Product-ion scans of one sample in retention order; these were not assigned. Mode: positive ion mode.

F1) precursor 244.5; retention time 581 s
57.1 (20), 62.1 (25), 71.2 (12), 85.2 (6), 107.2 (2), 143.2 (2), 148.3 (3), 157.3 (3), 166.3 (2), 173.5 (2), 185.3 (3), 185.3 (2), 194.3 (4), 203.3 (2), 209.4 (4), 244.5 (100)

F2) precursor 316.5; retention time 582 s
81.2 (9), 101.1 (4), 137.2 (10), 149.3 (19), 161.3 (10), 185.3 (10), 203.3 (23), 213.3 (9), 221.4 (34), 231.4 (47), 249.4 (82), 257.4 (7), 267.4 (7), 267.4 (100), 268.4 (9), 299.5 (7), 316.5 (31)

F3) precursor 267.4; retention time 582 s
67.1 (23), 69.1 (31), 81.2 (35), 85.1 (8), 95.2 (40), 103.1 (20), 109.2 (23), 119.2 (23), 133.2 (26), 147.3 (26), 161.3 (24), 165.3 (72), 217.4 (41), 226.4 (100), 231.4 (25), 235.4 (33), 249.4 (61), 267.4 (61)

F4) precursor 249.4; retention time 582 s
59.1 (47), 69.1 (5), 85.0 (7), 119.2 (19), 143.2 (14), 147.2 (16), 147.3 (14), 149.3 (14), 161.3 (18), 175.2 (15), 189.3 (47), 189.3 (21), 217.3 (19), 221.4 (15), 231.4 (26), 249.4 (17), 249.4 (54), 249.5 (100)

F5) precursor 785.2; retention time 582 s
95.1 (8), 159.2 (8), 165.3 (10), 173.5 (100), 207.2 (8), 225.4 (16), 233.3 (12), 235.0 (9), 244.5 (11), 247.4 (9), 252.8 (9), 288.6 (12), 331.5 (12), 335.5 (11), 335.6 (10), 389.5 (12), 681.4 (10), 785.2 (25)

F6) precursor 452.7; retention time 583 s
315.5 (39), 325.5 (46), 329.5 (33), 343.5 (53), 357.5 (65), 361.5 (35), 375.6 (63), 385.5 (44), 389.5 (32), 389.6 (45), 403.6 (100), 417.6 (78), 417.6 (33), 421.6 (41), 434.7 (27), 435.6 (34), 435.6 (96), 452.7 (39)

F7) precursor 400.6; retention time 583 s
133.2 (20), 215.3 (35), 233.3 (42), 243.3 (34), 247.4 (42), 261.4 (42), 275.4 (59), 289.4 (30), 293.4 (60), 303.4 (38), 307.5 (69), 321.5 (51), 325.5 (32), 335.5 (59), 353.5 (31), 353.5 (100), 367.5 (37)

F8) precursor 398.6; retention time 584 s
215.3 (38), 243.4 (42), 261.4 (40), 271.4 (39), 289.4 (50), 289.4 (51), 303.5 (52), 307.5 (45), 321.5 (46), 321.5 (57), 331.5 (55), 349.5 (59), 349.5 (100), 363.5 (52), 381.5 (47), 381.6 (73)

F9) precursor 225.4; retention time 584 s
55.1 (7), 57.1 (7), 61.1 (13), 81.2 (5), 83.2 (12), 100.2 (34), 105.2 (6), 119.2 (6), 143.3 (13), 147.3 (21), 165.3 (7), 175.3 (6), 193.3 (15), 197.3 (11), 225.4 (19), 225.4 (100)

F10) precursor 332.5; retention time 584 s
95.1 (5), 135.2 (5), 149.2 (5), 167.2 (9), 187.3 (4), 191.3 (22), 205.3 (13), 209.3 (8), 215.3 (4), 223.4 (31), 233.3 (30), 251.4 (28), 265.4 (100), 266.4 (12), 283.4 (8), 297.5 (11), 332.6 (7)

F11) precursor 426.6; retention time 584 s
271.4 (33), 289.4 (30), 299.4 (39), 317.5 (56), 331.5 (53), 335.5 (26), 345.5 (37), 349.5 (49), 359.5 (47), 363.5 (31), 377.5 (100), 377.6 (26), 391.6 (59), 395.6 (26), 409.6 (77), 426.6 (29)

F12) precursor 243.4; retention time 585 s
81.2 (8), 91.1 (6), 105.2 (12), 119.2 (12), 121.2 (5), 123.2 (6), 133.2 (6), 147.3 (72), 149.2 (7), 165.3 (42), 175.3 (22), 193.3 (100), 197.3 (5), 211.3 (15), 225.4 (17), 229.4 (18)

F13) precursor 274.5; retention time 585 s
57.1 (7), 107.2 (4), 121.2 (5), 125.2 (7), 161.3 (9), 165.3 (5), 179.3 (4), 197.3 (48), 225.4 (100), 274.5 (13)

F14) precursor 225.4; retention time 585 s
55.1 (8), 57.1 (7), 61.1 (12), 81.2 (6), 83.2 (12), 100.2 (33), 105.2 (8), 119.2 (8), 143.3 (12), 147.3 (23), 165.3 (10), 175.3 (7), 193.3 (19), 197.3 (10), 225.4 (23), 225.4 (100)

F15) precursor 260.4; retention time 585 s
105.2 (5), 119.2 (7), 123.2 (5), 133.2 (4), 147.3 (52), 165.3 (35), 175.3 (16), 193.3 (100), 197.3 (7), 211.3 (18), 225.4 (27), 229.4 (40), 243.4 (24), 260.5 (8)

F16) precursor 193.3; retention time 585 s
67.1 (6), 79.1 (7), 81.2 (8), 91.1 (18), 93.2 (6), 105.2 (31), 119.2 (31), 123.2 (5), 131.2 (8), 133.2 (9), 147.3 (100), 149.2 (16), 165.3 (14), 175.3 (20), 193.3 (49)

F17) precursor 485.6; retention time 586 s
95.2 (20), 291.5 (14), 293.5 (13), 331.5 (11), 359.5 (13), 377.5 (13), 387.5 (12), 391.6 (14), 405.6 (16), 409.6 (11), 419.6 (23), 436.6 (16), 437.6 (17), 437.6 (41), 451.6 (18), 469.7 (13), 485.6 (100), 485.7 (12)

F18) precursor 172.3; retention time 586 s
57.1 (12), 60.1 (21), 74.2 (3), 116.2 (27), 130.3 (21), 172.3 (100)

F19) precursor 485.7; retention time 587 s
81.2 (13), 95.2 (19), 317.5 (13), 331.5 (13), 359.5 (19), 377.5 (19), 387.5 (15), 391.6 (21), 405.6 (24), 409.6 (15), 409.6 (15), 419.6 (22), 437.6 (22), 437.6 (55), 451.6 (28), 469.7 (24), 485.6 (100), 485.7 (10)

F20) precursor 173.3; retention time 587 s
57.1 (7), 58.1 (4), 60.1 (13), 61.1 (4), 67.1 (2), 74.2 (2), 75.2 (1), 116.2 (9), 117.2 (16), 130.3 (3), 131.2 (1), 131.3 (16), 173.3 (3), 173.3 (3), 173.3 (100), 173.5 (1)

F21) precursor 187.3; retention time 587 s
55.1 (31), 67.1 (41), 81.2 (37), 83.2 (48), 86.2 (17), 88.1 (100), 95.2 (12), 109.2 (52), 120.1 (16), 123.2 (25), 131.2 (16), 137.2 (13), 145.2 (12), 159.3 (19), 187.3 (17), 187.3 (46), 187.3 (52), 187.3 (17)

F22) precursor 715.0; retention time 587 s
109.2 (4), 172.3 (7), 173.5 (28), 223.4 (5), 288.6 (100), 289.6 (21), 328.6 (4), 551.8 (4), 715.0 (4), 715.0 (6)

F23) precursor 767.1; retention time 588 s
172.3 (11), 288.6 (100), 289.6 (20), 328.6 (11), 329.6 (4)

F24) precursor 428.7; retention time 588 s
83.1 (28), 95.1 (20), 109.2 (20), 123.2 (14), 157.2 (21), 165.3 (100), 197.3 (94), 214.4 (31), 215.3 (15), 254.4 (18), 285.5 (17), 317.5 (15), 333.5 (15), 361.5 (16), 379.6 (27), 392.6 (23), 410.7 (7)

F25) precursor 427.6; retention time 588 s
83.1 (22), 109.2 (18), 157.2 (22), 165.3 (100), 197.3 (81), 214.4 (20), 221.3 (16), 301.4 (17), 333.5 (20), 347.5 (17), 361.5 (19), 379.5 (21), 379.6 (39), 392.6 (21), 393.6 (26), 411.6 (23)

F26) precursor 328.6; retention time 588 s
81.2 (9), 95.2 (19), 121.2 (9), 123.2 (9), 140.2 (30), 141.3 (21), 170.2 (14), 171.3 (12), 172.3 (100), 173.3 (88), 203.3 (9), 235.4 (16), 263.4 (9), 263.4 (46), 281.4 (13), 281.5 (20)

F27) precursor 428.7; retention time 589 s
83.1 (23), 95.1 (16), 109.2 (21), 157.2 (19), 165.3 (100), 197.3 (77), 214.4 (27), 301.4 (19), 319.5 (19), 333.5 (24), 361.5 (25), 379.5 (17), 379.6 (43), 392.6 (20), 393.6 (23), 411.6 (21)

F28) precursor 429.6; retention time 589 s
165.3 (59), 166.3 (32), 261.4 (38), 289.4 (35), 303.4 (37), 321.5 (48), 349.5 (48), 353.5 (49), 363.5 (49), 363.5 (42), 380.6 (32), 381.5 (100), 381.6 (33), 395.6 (32), 413.6 (38), 429.6 (42), 429.7 (20)

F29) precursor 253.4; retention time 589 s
85.1 (11), 93.2 (27), 95.2 (30), 105.2 (32), 107.2 (34), 109.2 (49), 121.2 (28), 123.2 (52), 133.2 (33), 149.3 (51), 175.3 (27), 177.3 (27), 193.3 (30), 203.3 (29), 221.3 (54), 225.4 (29), 253.4 (33), 253.4 (100)

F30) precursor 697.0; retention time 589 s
173.5 (21), 244.5 (25), 288.6 (100), 289.6 (13)

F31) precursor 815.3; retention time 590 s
172.3 (4), 173.5 (11), 173.5 (10), 244.5 (8), 288.6 (100), 289.6 (25)

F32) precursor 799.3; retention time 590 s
244.5 (12), 245.5 (4), 288.6 (100), 289.6 (23)

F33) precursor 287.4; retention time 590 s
57.1 (26), 70.1 (21), 71.2 (19), 85.2 (7), 88.2 (49), 106.2 (100), 173.5 (11), 270.5 (4), 287.4 (4)

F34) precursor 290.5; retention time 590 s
67.1 (7), 85.1 (9), 88.2 (6), 106.2 (10), 107.2 (7), 111.2 (20), 121.2 (13), 125.2 (22), 135.3 (15), 145.2 (12), 163.3 (73), 191.3 (14), 195.3 (41), 209.3 (35), 241.4 (48), 290.6 (100)

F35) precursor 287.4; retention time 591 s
57.1 (26), 70.1 (16), 71.2 (33), 78.6 (9), 82.1 (7), 85.2 (13), 88.2 (63), 91.8 (8), 93.5 (7), 97.2 (7), 106.2 (100), 126.6 (7), 128.0 (8), 145.2 (7), 173.5 (34), 239.1 (8)

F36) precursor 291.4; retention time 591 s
111.2 (26), 112.2 (17), 121.2 (16), 125.2 (22), 136.3 (21), 146.2 (17), 163.3 (42), 164.3 (100), 192.3 (19), 196.3 (59), 210.3 (56), 231.4 (19), 242.4 (75), 291.4 (17), 291.5 (16), 291.6 (76)

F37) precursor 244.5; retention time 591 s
57.1 (17), 62.1 (21), 71.2 (9), 85.2 (5), 194.3 (1), 244.5 (100)

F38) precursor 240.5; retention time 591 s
57.1 (9), 67.1 (4), 85.2 (4), 93.2 (4), 95.2 (7), 109.2 (5), 111.2 (9), 121.2 (5), 125.2 (10), 135.3 (6), 145.2 (4), 163.3 (19), 183.4 (4), 191.3 (4), 209.3 (6), 240.5 (100)

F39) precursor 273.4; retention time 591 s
67.1 (18), 79.1 (11), 81.2 (12), 85.1 (17), 93.2 (8), 111.2 (29), 121.2 (27), 125.2 (30), 135.3 (28), 145.2 (25), 163.3 (100), 181.3 (7), 191.3 (20), 195.3 (34), 209.3 (33), 241.4 (13)

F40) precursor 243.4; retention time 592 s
81.2 (14), 95.2 (11), 105.2 (23), 107.2 (9), 109.2 (14), 123.2 (13), 123.2 (10), 147.3 (87), 157.3 (9), 165.3 (42), 175.3 (22), 193.3 (100), 211.3 (11), 225.4 (9), 229.4 (36), 243.3 (10)

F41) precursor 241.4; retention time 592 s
67.1 (16), 93.2 (19), 95.2 (19), 107.2 (18), 111.2 (38), 121.2 (31), 125.2 (42), 135.3 (36), 145.2 (28), 163.3 (100), 181.3 (21), 191.3 (16), 209.3 (28), 223.4 (16), 227.4 (33), 241.5 (38)

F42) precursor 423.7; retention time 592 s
240.5 (100), 241.5 (13), 423.7 (17)

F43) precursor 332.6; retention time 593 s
88.2 (22), 123.2 (16), 141.2 (13), 149.2 (9), 205.3 (17), 233.3 (10), 241.4 (11), 265.4 (19), 270.5 (18), 273.4 (10), 273.4 (16), 283.4 (20), 287.4 (13), 301.4 (16), 315.5 (10), 332.6 (100)

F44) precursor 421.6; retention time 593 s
269.4 (27), 283.4 (34), 311.4 (28), 327.5 (29), 329.5 (34), 343.5 (41), 345.5 (33), 357.5 (26), 361.5 (34), 371.5 (33), 373.5 (40), 387.6 (35), 389.5 (56), 403.7 (48), 405.6 (56), 421.6 (100), 421.6 (34)

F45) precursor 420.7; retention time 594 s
95.2 (16), 134.2 (22), 217.4 (21), 235.4 (18), 269.4 (15), 271.5 (24), 329.5 (25), 343.5 (23), 361.5 (23), 371.5 (23), 389.5 (26), 389.6 (16), 402.7 (100), 403.6 (19), 403.6 (23), 403.7 (16), 420.7 (24), 420.7 (19)

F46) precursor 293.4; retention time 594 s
81.2 (67), 95.2 (45), 145.2 (40), 159.3 (53), 173.3 (61), 183.3 (46), 187.3 (38), 205.3 (39), 219.3 (38), 219.4 (43), 233.3 (72), 261.4 (59), 261.4 (51), 275.4 (52), 293.4 (50), 293.5 (100)

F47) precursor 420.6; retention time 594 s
95.2 (20), 134.2 (23), 136.2 (23), 173.5 (30), 217.4 (21), 283.4 (21), 311.4 (22), 329.5 (26), 343.5 (31), 361.5 (20), 371.5 (26), 389.5 (30), 402.7 (100), 403.6 (27), 403.6 (20), 420.6 (24), 420.7 (28), 420.7 (26)

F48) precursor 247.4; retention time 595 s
95.2 (16), 131.2 (17), 137.2 (16), 145.2 (18), 146.8 (5), 146.9 (5), 159.3 (21), 169.3 (44), 171.3 (15), 173.3 (38), 183.3 (16), 187.3 (16), 187.3 (46), 211.3 (54), 229.3 (25), 247.3 (16), 247.4 (100), 247.4 (28)

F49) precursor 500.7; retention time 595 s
313.5 (39), 341.5 (35), 359.5 (34), 373.5 (57), 391.5 (30), 391.6 (40), 401.6 (47), 405.6 (38), 419.6 (52), 423.6 (34), 423.6 (33), 433.6 (90), 434.6 (31), 451.6 (58), 451.6 (100), 452.6 (39), 465.7 (70), 483.7 (34)

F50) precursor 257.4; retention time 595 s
57.1 (7), 81.2 (9), 95.1 (41), 95.2 (7), 97.2 (8), 99.1 (11), 105.2 (7), 109.2 (7), 119.2 (8), 147.3 (8), 161.3 (9), 189.3 (9), 197.3 (19), 207.3 (60), 225.4 (100), 239.4 (9)

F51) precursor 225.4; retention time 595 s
55.1 (10), 57.1 (50), 79.1 (21), 81.2 (32), 93.2 (23), 95.1 (85), 95.2 (22), 97.2 (32), 105.2 (24), 107.2 (21), 118.1 (12), 125.2 (20), 147.3 (27), 184.4 (33), 197.3 (43), 207.3 (59), 225.4 (100), 225.4 (57)

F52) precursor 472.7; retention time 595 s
285.4 (26), 317.5 (29), 345.5 (33), 345.5 (28), 363.5 (48), 377.5 (42), 391.5 (45), 391.6 (30), 395.6 (44), 405.6 (36), 405.6 (42), 423.6 (100), 423.6 (49), 424.6 (28), 437.6 (34), 437.7 (41), 455.6 (35), 455.7 (23)

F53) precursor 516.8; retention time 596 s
173.5 (31), 347.5 (25), 375.5 (29), 389.5 (32), 389.6 (27), 407.6 (36), 417.6 (27), 417.6 (23), 435.6 (48), 435.6 (23), 439.6 (28), 449.6 (47), 449.7 (41), 467.6 (26), 467.7 (62), 468.7 (31), 481.7 (33), 516.9 (100)

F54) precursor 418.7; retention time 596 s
136.2 (100), 137.2 (4), 251.4 (5), 288.6 (9), 418.7 (55)

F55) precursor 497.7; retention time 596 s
93.2 (15), 95.2 (10), 107.2 (11), 121.2 (11), 149.2 (14), 269.4 (11), 289.5 (12), 321.6 (9), 371.5 (10), 389.5 (11), 403.6 (12), 417.6 (12), 421.6 (10), 431.6 (14), 449.6 (27), 463.7 (17), 481.7 (14), 497.7 (100)

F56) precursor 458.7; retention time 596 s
289.4 (26), 299.4 (28), 317.5 (33), 331.5 (42), 349.5 (39), 349.5 (40), 359.5 (39), 363.5 (32), 367.5 (27), 377.5 (47), 381.5 (30), 381.6 (33), 391.6 (68), 409.6 (60), 409.6 (100), 423.6 (43), 441.7 (34), 442.7 (14)

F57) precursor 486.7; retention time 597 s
173.5 (30), 317.5 (30), 331.5 (23), 345.5 (32), 359.5 (41), 377.5 (45), 387.5 (27), 391.6 (34), 405.6 (44), 409.6 (36), 419.6 (56), 419.6 (26), 437.6 (100), 437.7 (33), 438.6 (29), 451.6 (38), 451.7 (30), 469.7 (39)

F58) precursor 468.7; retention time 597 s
341.5 (32), 359.5 (44), 373.5 (36), 373.6 (27), 377.5 (43), 387.5 (37), 387.6 (27), 391.6 (44), 401.6 (33), 401.6 (45), 419.6 (70), 419.6 (58), 433.6 (48), 433.7 (59), 437.6 (27), 451.6 (65), 451.7 (43), 468.8 (100)

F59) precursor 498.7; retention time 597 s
343.5 (34), 357.5 (35), 371.5 (45), 389.5 (60), 399.5 (35), 403.6 (45), 417.6 (44), 421.6 (48), 431.6 (47), 431.6 (53), 449.6 (100), 449.7 (46), 450.6 (33), 463.7 (55), 463.7 (49), 481.7 (53), 481.7 (31), 498.7 (89)

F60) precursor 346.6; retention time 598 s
85.1 (16), 111.2 (13), 173.3 (12), 201.3 (25), 219.4 (28), 229.3 (16), 237.4 (31), 247.4 (59), 251.4 (19), 261.4 (21), 265.4 (100), 266.4 (14), 279.4 (66), 293.5 (15), 297.5 (15), 346.6 (12), 346.7 (13)

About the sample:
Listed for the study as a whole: Synechococcus, environmental samples
Instrument: Orbitrap ID-X
Preparation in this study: Solid-phase extraction (PPL) of marine DOM and algal extracts; LC-MS/MS on Orbitrap ID-X, positive mode, data-dependent MS2.
Study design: Interlaboratory comparison of LC-MS analysis of marine dissolved organic matter and algal extracts. Samples include algal extracts (A), a mixture (M), and dilutions/mixtures thereof, with blanks and QC mixes measured in triplicate in positive mode.
Extract: PPL solid-phase extraction
Method: Orbitrap ID-X, positive mode, MS2
Title: DOM Interlab-LCMS 2021 - lab13
Keywords: DOM, Interlab study
